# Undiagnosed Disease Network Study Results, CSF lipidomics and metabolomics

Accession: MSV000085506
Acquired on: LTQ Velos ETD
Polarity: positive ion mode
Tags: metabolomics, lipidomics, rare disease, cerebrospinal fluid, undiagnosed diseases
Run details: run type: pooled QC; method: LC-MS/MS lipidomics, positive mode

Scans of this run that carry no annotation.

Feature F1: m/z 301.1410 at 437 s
m/z,height
217.1805,7
231.2251,10
240.3002,20
241.2068,12
245.1329,18
255.1860,21
259.2237,23
273.2645,21
283.2126,100
284.3514,7

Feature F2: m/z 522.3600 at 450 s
m/z,height
184.0454,100
504.3141,82
513.4750,54

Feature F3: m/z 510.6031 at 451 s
m/z,height
133.0844,6
134.0908,5
162.1111,9
163.1173,49
164.1235,32
191.0902,40
192.0963,100
193.1023,36
209.1231,3
210.1292,74

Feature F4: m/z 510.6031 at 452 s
m/z,height
162.1480,4
163.1113,12
191.1111,18
192.0996,35
193.0639,13
209.1967,5
210.1121,100
211.0975,7
492.5947,61
493.4462,5

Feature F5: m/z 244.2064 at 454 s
m/z,height
123.1272,12
160.1043,11
167.0659,17
176.1691,14
186.0117,9
199.2071,15
202.0152,10
209.1437,12
227.0498,100
227.9278,11

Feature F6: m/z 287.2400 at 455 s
m/z,height
163.1093,8
213.1538,6
215.1255,7
227.2061,6
229.1812,9
231.1347,13
243.1772,5
245.1900,5
259.2477,41
269.1753,100

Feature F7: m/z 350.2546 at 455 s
m/z,height
115.0940,14
117.0732,3
133.1047,8
135.0840,4
143.0891,15
171.1204,100
218.1577,7
350.2548,9

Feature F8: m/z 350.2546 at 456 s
m/z,height
115.0868,4
143.0510,6
144.1098,5
171.1053,100
218.1457,94
332.2476,7
333.2396,5
350.2509,13

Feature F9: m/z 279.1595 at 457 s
m/z,height
149.0238,100
279.1557,5

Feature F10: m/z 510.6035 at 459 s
m/z,height
133.0844,6
134.0907,4
162.1111,8
163.1173,49
164.1235,32
191.0902,40
192.0963,100
193.1023,36
210.1292,72
255.2326,4

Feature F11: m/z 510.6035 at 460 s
m/z,height
163.0882,13
191.0759,18
192.0832,37
193.0751,14
210.0856,100
211.0894,7
464.5656,37
491.5702,40
492.5422,67
493.3324,18

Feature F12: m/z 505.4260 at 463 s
m/z,height
206.0951,7
445.3769,13
446.4339,7
447.3276,100
461.2419,9
469.2275,8
473.2250,7
487.2751,42
488.3087,21
497.0750,4

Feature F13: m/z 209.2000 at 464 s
m/z,height
100.1381,9
135.0714,5
149.0234,37
151.1532,10
152.1877,7
153.1391,12
167.0842,33
181.1584,5
191.0789,100
192.0747,25

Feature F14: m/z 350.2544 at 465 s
m/z,height
115.0939,15
117.0732,3
133.1047,8
135.0840,4
143.0891,16
171.1204,100
218.1577,7
350.2549,9

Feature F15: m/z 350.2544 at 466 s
m/z,height
115.0850,3
143.1023,7
144.0956,6
171.0746,100
218.1248,89
332.3632,7
333.3161,4

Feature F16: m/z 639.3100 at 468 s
m/z,height
338.0282,3
393.0874,5
394.0907,8
395.0925,7
525.1771,3
526.1844,16
527.1871,31
582.2477,27
583.2501,100
639.3139,16

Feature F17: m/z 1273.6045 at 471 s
m/z,height
92.9838,3
337.0262,4
338.0681,3
393.0874,11
469.0999,4
525.1798,30
581.2449,100
637.3067,25
670.8936,3
871.4207,3

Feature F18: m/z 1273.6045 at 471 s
m/z,height
525.1935,12
581.2732,38
637.3403,100
638.0809,2

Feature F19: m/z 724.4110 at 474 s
m/z,height
247.1379,26
268.2931,14
637.4081,62
638.3717,55
646.9779,19
668.1970,18
677.4371,24
690.6683,40
706.5992,100
707.4689,17

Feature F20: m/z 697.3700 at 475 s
m/z,height
573.1721,2
625.9366,9
637.3101,100
638.3439,14
639.4756,2
641.4465,2
659.2413,41
660.2791,11
679.5073,3
688.5223,19

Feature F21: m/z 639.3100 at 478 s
m/z,height
393.0874,4
394.0905,8
395.0927,7
470.1217,3
471.1230,3
526.1852,14
527.1872,30
582.2478,22
583.2501,100
639.3134,15

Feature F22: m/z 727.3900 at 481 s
m/z,height
369.1836,10
557.2064,4
613.2706,37
614.2750,6
669.3339,100
670.3376,21
727.3864,37

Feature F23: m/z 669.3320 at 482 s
m/z,height
181.0271,23
283.1111,14
313.1219,33
369.1849,100
370.1879,17
557.2095,52
558.2132,12
613.2726,83
614.2769,24
669.3364,37

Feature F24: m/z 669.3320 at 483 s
m/z,height
369.7364,14
557.3942,15
613.4894,100

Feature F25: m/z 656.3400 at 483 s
m/z,height
243.2407,4
544.2380,4
584.5399,9
596.2477,7
598.5842,5
599.2773,10
600.2474,49
621.4876,4
638.4651,18
639.3380,100

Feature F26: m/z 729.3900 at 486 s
m/z,height
369.1836,29
370.1866,33
557.2067,9
558.2128,21
613.2723,26
614.2745,82
615.2751,44
669.3293,18
670.3358,100
671.3403,66

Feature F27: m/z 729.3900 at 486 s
m/z,height
669.4212,18
670.3762,100
671.3407,19

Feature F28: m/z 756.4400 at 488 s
m/z,height
635.2195,4
669.3030,100
670.0640,2
747.3511,39
748.0854,11

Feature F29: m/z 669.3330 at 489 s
m/z,height
181.0266,17
245.0947,7
283.1102,11
313.1211,29
369.1840,99
383.1999,3
501.1453,4
557.2078,55
613.2710,100
669.3342,48

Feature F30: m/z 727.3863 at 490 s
m/z,height
234.8486,7
369.1840,37
395.9330,4
452.0148,4
557.2144,14
613.2696,80
637.1997,5
638.6720,5
669.3336,100

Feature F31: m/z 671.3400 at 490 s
m/z,height
181.0266,29
313.1209,28
369.1838,68
370.1870,100
371.1895,44
558.2119,57
559.2141,43
614.2744,98
615.2768,94
671.3393,49

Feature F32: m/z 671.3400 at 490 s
m/z,height
369.2160,4
370.2089,6
371.1947,3
558.2338,6
559.2309,4
613.4361,13
614.3406,100
615.2202,72
671.3495,4

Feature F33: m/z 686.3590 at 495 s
m/z,height
468.2191,7
477.3344,2
668.2964,12
669.4138,100

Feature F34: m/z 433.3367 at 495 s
m/z,height
162.1111,19
163.1172,64
164.1012,5
191.1124,9
204.0995,6
205.1057,100
206.1118,96
223.1386,65
372.3102,6
373.3163,24

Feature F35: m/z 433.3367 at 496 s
m/z,height
205.1169,14
206.1147,12
223.0823,100
372.3165,5
373.2979,15
400.3262,21
401.2777,60
414.3543,9
415.3399,15

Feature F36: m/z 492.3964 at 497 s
m/z,height
330.2525,22
432.2771,22
433.3396,83
434.3092,75
447.3914,74
457.4271,21
473.6672,83
474.4848,100
475.3200,93
483.1154,43

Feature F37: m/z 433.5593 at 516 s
m/z,height
114.1557,4
133.0491,100
223.1564,2
387.4740,22

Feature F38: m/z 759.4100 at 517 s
m/z,height
133.0854,5
184.0735,6
245.0953,11
283.2637,45
284.2680,12
301.1588,4
371.2008,4
401.2101,100
682.3295,6
701.3581,39

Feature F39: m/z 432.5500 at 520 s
m/z,height
91.1149,2
114.0397,5
132.0680,4
133.0545,100
166.0572,3
321.0469,4
322.9042,2
396.2401,2
397.1816,2
415.2749,25

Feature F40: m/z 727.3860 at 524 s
m/z,height
471.0277,11
549.0084,9
599.4701,13
650.3236,9
667.3729,43
668.8246,22
669.4744,100
691.6285,11
709.5217,49
718.8094,14

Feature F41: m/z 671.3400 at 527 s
m/z,height
313.1209,26
314.1244,26
369.1838,67
370.1870,98
371.1895,36
558.2117,58
559.2142,38
614.2743,100
615.2767,82
671.3395,44

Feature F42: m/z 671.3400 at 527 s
m/z,height
369.2024,5
370.1807,6
558.2209,6
559.1849,3
593.3192,2
613.5559,19
614.3483,100
615.1832,58
671.3434,5

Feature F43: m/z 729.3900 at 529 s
m/z,height
613.3041,3
614.2691,3
639.4391,3
669.3091,22
670.3911,35
671.3826,100
693.5322,3
710.8748,5
711.6285,10
712.7383,4

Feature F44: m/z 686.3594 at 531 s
m/z,height
133.0874,15
187.1124,13
232.1764,15
277.9106,12
450.8673,12
496.2828,100
496.5508,13
503.3817,16
641.4836,12
668.4479,26

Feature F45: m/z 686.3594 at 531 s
m/z,height
430.1617,7
431.1626,18
477.5340,7
496.2141,12
601.2842,8
626.3173,11
627.3506,12
628.4572,12
668.4930,35
669.5042,100

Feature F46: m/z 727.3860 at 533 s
m/z,height
410.9393,9
427.4950,9
483.4684,9
499.4899,9
613.4849,14
640.2240,12
647.3914,9
669.4048,100
709.4340,44
710.4799,17

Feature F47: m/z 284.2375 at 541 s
m/z,height
200.0436,3
224.1626,14
225.2461,2
234.2371,4
241.1516,3
248.2263,3
252.2905,9
266.1537,12
267.1960,11
284.2390,100

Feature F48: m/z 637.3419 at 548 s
m/z,height
165.0317,15
241.0634,8
297.1260,13
353.1888,100
354.1914,6
525.1580,6
525.2247,24
581.2854,90
582.2901,9
637.3445,96

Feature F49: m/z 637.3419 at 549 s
m/z,height
353.2229,11
525.2267,5
581.2927,100
581.9469,3
637.3414,11

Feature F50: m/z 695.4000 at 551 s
m/z,height
353.1884,5
581.2796,15
637.3433,100
695.3954,63

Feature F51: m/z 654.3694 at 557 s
m/z,height
399.1458,3
539.9110,4
569.1235,6
594.4017,10
596.5736,9
618.4247,4
619.4394,4
636.3864,5
637.3995,100
645.6500,4

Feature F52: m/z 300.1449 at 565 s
m/z,height
169.2093,4
200.0483,5
240.2817,12
241.0757,16
242.0585,6
255.2141,5
265.1352,8
272.1229,5
282.2707,50
283.1958,100

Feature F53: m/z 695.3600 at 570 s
m/z,height
184.0575,100
554.9830,16
621.4297,23
635.2833,65
637.3486,48
651.5793,16
659.4027,18
663.2177,15
677.4126,73
678.4893,17

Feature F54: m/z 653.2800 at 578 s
m/z,height
329.0984,8
369.1839,7
385.1608,4
409.0648,7
447.1707,2
541.1591,35
597.2220,100
653.2836,76

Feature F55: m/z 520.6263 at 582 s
m/z,height
460.3557,3
461.7529,5
462.5593,100
502.2819,8
503.2925,28
514.3820,5

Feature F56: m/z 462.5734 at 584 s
m/z,height
143.0787,33
145.0397,83
146.0353,3
402.4170,3
443.9087,2
445.5136,100

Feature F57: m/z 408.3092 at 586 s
m/z,height
220.1418,14
221.1393,76
222.1734,23
249.1743,23
250.1913,100
266.1368,60
362.3109,53
390.3962,15
391.2869,11
406.3058,36

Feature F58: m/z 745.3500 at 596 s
m/z,height
534.4691,2
560.2633,3
561.4801,2
642.1614,3
684.5933,2
685.4236,4
687.2517,100
706.8983,2
727.4263,56
728.5941,37

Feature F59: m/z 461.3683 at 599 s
m/z,height
162.1111,19
163.1172,67
164.1012,5
191.1123,8
204.0997,6
205.1058,100
206.1118,96
223.1387,64
400.3416,5
401.3477,21

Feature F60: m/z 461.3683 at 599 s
m/z,height
163.1791,3
205.1543,21
206.1475,17
223.1693,100
400.3569,7
401.3773,19
428.4433,26
429.3603,70
442.4239,12
443.4045,17

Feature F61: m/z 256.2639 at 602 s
m/z,height
137.1548,1
165.2059,1
183.1221,1
203.1724,7
221.1738,11
238.2133,5
239.2094,14
256.2601,100

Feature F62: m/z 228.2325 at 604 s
m/z,height
107.0630,2
113.1240,3
116.1293,7
129.1577,6
169.1694,4
170.1362,9
175.2103,31
182.0542,4
210.0746,26
211.1184,100

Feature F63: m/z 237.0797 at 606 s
m/z,height
123.1300,10
139.1123,5
175.0687,5
177.0867,18
179.0602,26
191.2176,11
195.1313,7
201.1690,7
209.1397,7
219.1382,100

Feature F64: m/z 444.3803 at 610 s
m/z,height
134.1180,26
147.0984,33
202.1118,24
300.1464,47
311.2932,22
325.3282,33
338.2027,24
341.9512,19
388.1190,100
426.3405,22

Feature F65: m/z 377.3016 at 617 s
m/z,height
85.0466,100
86.0123,17
92.0532,40
132.0269,68
135.0892,16
195.1884,22
261.1025,16
317.1068,25
359.3144,84
360.2406,53

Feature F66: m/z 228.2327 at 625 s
m/z,height
88.0742,8
102.1290,7
169.1615,2
170.1461,5
175.1719,14
192.2091,3
193.1200,24
210.1167,9
211.1369,35
228.2361,100

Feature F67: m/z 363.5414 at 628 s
m/z,height
90.1264,100
116.0535,25
133.0260,22
245.9555,24
346.4120,37
346.4301,45
346.6638,26

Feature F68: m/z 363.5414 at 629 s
m/z,height
149.0398,11
195.2118,24
247.1833,33
303.2998,20
305.1819,17
307.1310,15
317.3804,16
319.1165,15
327.1749,12
344.7698,100

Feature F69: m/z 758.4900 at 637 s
m/z,height
374.2031,30
503.2236,14
505.3299,100
673.2236,13
699.0652,21
700.0093,45
700.9020,33
702.5226,17
740.5663,16
741.6945,26

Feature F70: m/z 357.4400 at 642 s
m/z,height
356.2932,2
356.3508,1
356.4344,12
357.1484,7
357.3034,1
357.3511,1
357.4402,100

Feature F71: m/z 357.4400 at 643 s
m/z,height
283.2598,32
311.2581,35
339.2804,100

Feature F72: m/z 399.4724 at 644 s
m/z,height
98.9834,2
115.0727,100
143.0115,3
181.0850,2
199.0736,17
213.0553,16
267.1206,5
296.2982,3
376.4618,2

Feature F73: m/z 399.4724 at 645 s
m/z,height
115.0779,25
199.0731,12
255.1298,7
267.1719,5
299.1679,100
311.3468,24
363.1734,5
376.4173,11
381.2416,22
382.2798,5

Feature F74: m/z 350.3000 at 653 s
m/z,height
115.0939,8
117.0733,3
133.1046,4
135.0839,3
143.0892,11
144.1206,2
171.1204,100
218.1577,13
350.3039,58

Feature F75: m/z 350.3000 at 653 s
m/z,height
115.0512,3
143.0325,7
144.1670,7
171.0772,98
218.1308,100
332.1868,7
333.1689,6

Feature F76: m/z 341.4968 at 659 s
m/z,height
171.0046,21
173.0263,21
181.0583,22
209.0973,33
223.1823,25
237.0825,17
253.2459,20
257.1300,23
281.1818,29
323.1417,100

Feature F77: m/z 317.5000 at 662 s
m/z,height
105.0608,19
111.1146,100
121.1317,24
195.2127,12
197.2206,11
205.1453,24
215.1472,10
281.2914,11
285.2484,21
299.3458,40

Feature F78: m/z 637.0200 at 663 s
m/z,height
329.2435,23
330.2469,30
337.0255,9
341.1614,3
393.0873,25
449.4529,3
469.1159,5
525.1807,39
535.7051,3
581.2445,100

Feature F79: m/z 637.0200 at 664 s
m/z,height
320.6890,5
329.3433,6
330.2029,8
525.2047,5
577.2751,4
579.3276,3
581.2162,100
618.7179,3
619.5435,9
628.9994,10

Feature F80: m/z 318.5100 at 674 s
m/z,height
94.1157,24
95.9702,15
108.1430,17
111.1408,100
124.0073,6
137.1512,9
192.1668,7
257.9176,9
274.0831,8
300.3275,5

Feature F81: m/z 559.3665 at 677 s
m/z,height
427.3656,11
474.3940,16
485.2844,11
499.3501,27
501.3705,20
503.3544,39
523.5621,12
540.3500,12
541.4236,100
542.4844,52

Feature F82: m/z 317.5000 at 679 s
m/z,height
92.1035,11
95.1011,82
111.1134,100
122.1434,12
149.1160,11
238.1818,13
281.3090,10
285.3022,15
298.7218,9
314.3929,10

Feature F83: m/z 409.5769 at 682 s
m/z,height
108.1427,5
109.0937,100
110.0487,2
348.6882,3
376.8468,49
378.1672,5

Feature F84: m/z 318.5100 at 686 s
m/z,height
93.1158,9
124.1185,16
157.0711,25
161.1609,12
169.0539,9
190.2405,11
223.2570,100
223.8898,15
245.0932,11
301.2866,40

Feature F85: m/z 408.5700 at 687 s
m/z,height
108.1193,50
109.1053,100
347.6500,6
349.4316,2
390.4530,20
391.3157,3

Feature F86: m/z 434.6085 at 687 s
m/z,height
116.1011,2
133.1280,2
134.1340,100

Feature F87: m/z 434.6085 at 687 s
m/z,height
133.1664,4
134.0709,100
135.1076,3
415.7623,10
417.2201,4

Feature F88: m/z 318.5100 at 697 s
m/z,height
79.1127,49
110.1333,53
136.0761,35
142.1071,42
157.1101,76
158.1937,54
169.2169,33
255.0198,54
300.1595,50
301.2406,100

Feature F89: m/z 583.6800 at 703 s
m/z,height
219.2092,22
495.2294,15
509.3451,24
523.4530,36
524.8185,54
525.7058,100
537.3633,15
547.1294,41
565.2790,56
566.3540,31

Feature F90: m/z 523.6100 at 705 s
m/z,height
163.1172,50
164.1234,63
191.1123,6
204.0996,11
205.1057,79
206.1118,100
207.1180,19
223.1387,25
224.1449,55
505.6049,7

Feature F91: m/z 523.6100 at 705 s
m/z,height
163.1088,4
164.0955,5
205.0956,16
206.0957,20
207.0878,4
223.1279,22
224.1131,44
490.7171,37
491.5583,100
505.5706,25

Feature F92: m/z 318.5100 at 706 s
m/z,height
92.0906,8
94.9963,100
137.1609,9
157.1165,24
169.0630,5
174.7993,6
209.0205,6
271.7345,11
300.0374,28
301.2285,20

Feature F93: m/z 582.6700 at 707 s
m/z,height
522.2073,34
523.2417,21
524.5233,81
525.3034,24
526.2712,23
539.3698,19
546.6267,19
547.4875,16
564.5110,86
565.4423,100

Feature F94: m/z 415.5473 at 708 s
m/z,height
115.0541,100

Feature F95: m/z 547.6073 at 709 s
m/z,height
529.3340,51
530.3130,100

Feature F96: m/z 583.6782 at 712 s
m/z,height
371.2043,10
433.3351,11
499.1361,12
524.2079,11
525.4497,35
526.4420,11
527.2011,8
540.5371,9
549.2967,8
567.2569,100

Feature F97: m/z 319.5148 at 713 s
m/z,height
81.1113,9
95.1012,16
109.1235,12
123.1634,9
135.0354,8
137.1795,12
149.1521,7
221.1720,9
235.2510,9
301.3017,100

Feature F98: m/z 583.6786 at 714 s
m/z,height
219.2201,42
453.3452,48
498.1687,44
523.2963,53
524.2482,43
525.3912,84
545.2134,27
565.2339,61
566.3267,100
567.3735,45

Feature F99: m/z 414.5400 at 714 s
m/z,height
114.0946,3
115.0821,100
301.1533,2

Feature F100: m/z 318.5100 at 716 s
m/z,height
95.1199,100
111.1481,85
111.8534,31
180.9978,29
246.7520,32
316.0474,40

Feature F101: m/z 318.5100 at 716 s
m/z,height
81.0718,15
95.1238,29
121.1329,10
123.0739,33
135.1195,12
137.1200,18
151.1199,11
235.2275,16
263.2753,15
301.3337,100

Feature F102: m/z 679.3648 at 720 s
m/z,height
408.9654,13
499.2922,17
521.1476,14
574.4693,17
593.9662,30
619.5246,31
621.2283,43
636.5070,14
661.5358,78
662.5335,100

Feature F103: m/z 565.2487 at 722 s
m/z,height
215.0906,4
241.1752,4
271.1948,11
279.0760,6
335.1334,17
453.1723,7
509.1902,100
565.2414,7

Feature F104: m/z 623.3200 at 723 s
m/z,height
147.1173,2
148.1207,1
244.9981,2
377.0927,1
378.0952,2
379.0979,1
433.1550,8
434.1586,17
435.1607,12
623.3179,100

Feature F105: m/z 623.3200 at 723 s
m/z,height
272.2010,10
336.1645,11
337.1663,9
433.1619,18
434.1384,32
435.1599,15
510.2043,17
511.1509,34
566.2499,32
567.2460,100

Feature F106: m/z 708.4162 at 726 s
m/z,height
612.4236,29
621.4044,100
622.4088,20
623.3295,19
648.4189,36
650.4963,27
673.4445,19
689.0895,43
690.4556,68
691.4695,42

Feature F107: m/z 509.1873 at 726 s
m/z,height
223.0336,12
237.0579,9
238.0626,7
279.1027,8
397.0965,4
453.1274,100
459.2154,3
460.1400,57

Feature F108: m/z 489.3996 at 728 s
m/z,height
162.1111,22
163.0955,4
163.1174,60
191.1125,7
204.0997,8
205.1059,100
206.1120,94
223.1388,60
428.3731,5
429.3792,18

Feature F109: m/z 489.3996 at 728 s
m/z,height
205.0985,25
206.1129,21
222.1100,8
223.1431,100
428.4278,9
429.4001,22
456.3727,29
457.3688,76
470.4301,14
471.4070,21

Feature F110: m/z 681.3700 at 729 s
m/z,height
547.0570,11
593.3975,8
596.1864,17
620.6260,9
621.3357,34
622.2853,100
623.3294,14
663.2883,43
664.4041,13
673.0241,61

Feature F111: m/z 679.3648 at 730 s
m/z,height
274.2210,20
291.3528,8
529.5624,15
594.4485,6
616.6940,8
618.8973,30
641.2667,7
643.0934,7
661.5231,29
662.5524,100

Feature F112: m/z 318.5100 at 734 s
m/z,height
108.1359,20
110.1139,43
157.1784,100
232.8668,17
258.1992,22
260.1111,13
261.0262,15
288.9189,15
299.6769,12
301.2466,76

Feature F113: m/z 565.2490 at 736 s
m/z,height
271.1800,9
335.1159,15
453.2139,10
480.3323,12
505.3139,21
507.2441,14
509.1328,100
546.6484,13
547.4025,35
548.3906,13

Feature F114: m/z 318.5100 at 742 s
m/z,height
95.1266,100
109.0686,18
157.1749,17
169.1895,12
203.1403,13
233.0825,14
243.1331,13
275.2685,16
300.2546,16
301.0880,67

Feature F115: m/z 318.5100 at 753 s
m/z,height
95.1005,98
99.1360,11
127.1498,44
154.1560,16
157.1430,40
259.1437,14
283.0572,17
290.0642,12
300.0875,18
301.0917,100

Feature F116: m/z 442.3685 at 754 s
m/z,height
357.0767,48
358.1674,20
382.2135,62
383.2358,25
384.2474,17
385.1680,21
406.3108,19
424.3798,100
425.3564,53
433.7643,14

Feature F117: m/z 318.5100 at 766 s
m/z,height
99.1224,26
125.1125,12
143.1798,14
157.1835,51
169.1137,14
243.1700,12
258.1169,19
260.1196,15
283.1231,12
301.1704,100

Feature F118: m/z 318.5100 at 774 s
m/z,height
95.1150,84
99.0969,44
127.1287,52
157.0189,69
169.1548,13
203.1273,17
259.2303,15
300.2481,25
301.1142,100
301.8121,13
